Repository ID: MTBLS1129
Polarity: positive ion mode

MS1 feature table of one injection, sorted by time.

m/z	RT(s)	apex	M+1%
381.003	30	4.1e3	-
123.040	31	5.6e3	-
404.018	31	3.6e3	-
138.053	31	3.2e3	-
159.968	31	9.5e3	-
187.057	31	5.9e3	-
188.129	31	5.2e3	-
185.023	31	5.2e3	-
140.067	31	4.1e3	-
316.056	31	3.2e4	-
241.981	31	3.1e4	-
273.957	31	2.5e4	-
141.001	31	1.3e4	-
88.022	31	9.0e3	-
151.034	31	7.7e3	-
160.134	32	2.7e4	7
202.038	32	7.7e3	-
136.062	32	3.2e4	-
445.055	32	5.8e3	-
196.985	32	5.2e3	-
350.072	32	4.0e3	-
254.004	32	3.2e3	-
113.034	33	2.2e4	-
327.067	33	2.1e4	-
186.112	33	1.8e4	-
112.050	33	1.5e4	-
228.081	33	1.4e4	-
370.050	33	1.1e4	-
172.133	33	6.9e3	-
368.990	33	4.6e3	-
416.225	33	4.4e3	-
152.056	33	4.1e4	6
402.015	33	8.8e3	-
361.180	33	8.0e3	19
192.160	33	6.3e3	-
287.979	33	5.0e3	-
362.011	33	5.0e3	-
499.985	33	4.4e3	-
461.050	33	3.6e3	-
420.020	33	3.5e3	-
237.027	33	2.1e4	-
110.013	33	1.7e4	-
201.007	33	1.6e4	-
226.961	33	1.5e4	-
278.054	33	1.3e4	-
234.028	33	1.2e4	-
309.049	33	1.1e4	-
203.039	33	1.1e4	-
173.010	33	4.2e3	-
387.004	33	3.8e3	-
420.024	33	3.3e3	-
188.024	34	3.7e4	5
169.037	34	2.7e4	-
113.964	34	2.2e4	-
170.012	34	1.9e4	5
110.976	34	1.1e4	-
139.018	34	8.4e3	-
393.002	34	7.3e3	-
154.035	34	4.7e3	-
229.049	34	4.0e3	-
459.010	34	3.6e3	-
185.028	34	3.2e3	-
204.380	34	3.1e4	-
346.997	34	1.7e4	-
145.049	34	1.5e4	-
154.990	34	7.5e3	-
144.103	34	6.0e3	-
377.024	34	4.0e3	-
231.082	34	3.5e3	-
302.969	34	9.0e3	-
158.505	34	5.3e3	-
167.511	34	5.1e3	-
320.981	34	3.4e3	-
96.045	34	4.2e3	-
271.687	34	3.9e3	-
150.059	35	3.6e4	5
135.029	35	3.6e3	-
324.045	35	1.2e4	-
439.007	35	3.5e3	-
249.049	35	3.2e3	-
300.009	35	5.0e3	-
110.034	36	2.2e4	-
265.023	36	1.9e4	11
156.020	36	8.0e3	18
288.028	36	4.8e3	-
401.060	36	4.3e3	-
126.524	36	3.9e3	-
357.036	36	2.3e4	20
193.003	36	2.0e4	-
205.021	36	1.9e4	-
272.967	36	1.8e4	-
237.989	36	1.7e4	-
374.026	36	1.6e4	-
409.001	36	1.4e4	-
311.030	36	1.3e4	-
295.064	36	1.2e4	-
120.020	36	5.5e3	-
108.514	36	4.4e3	-
216.017	36	4.3e3	-
341.058	36	3.8e3	38
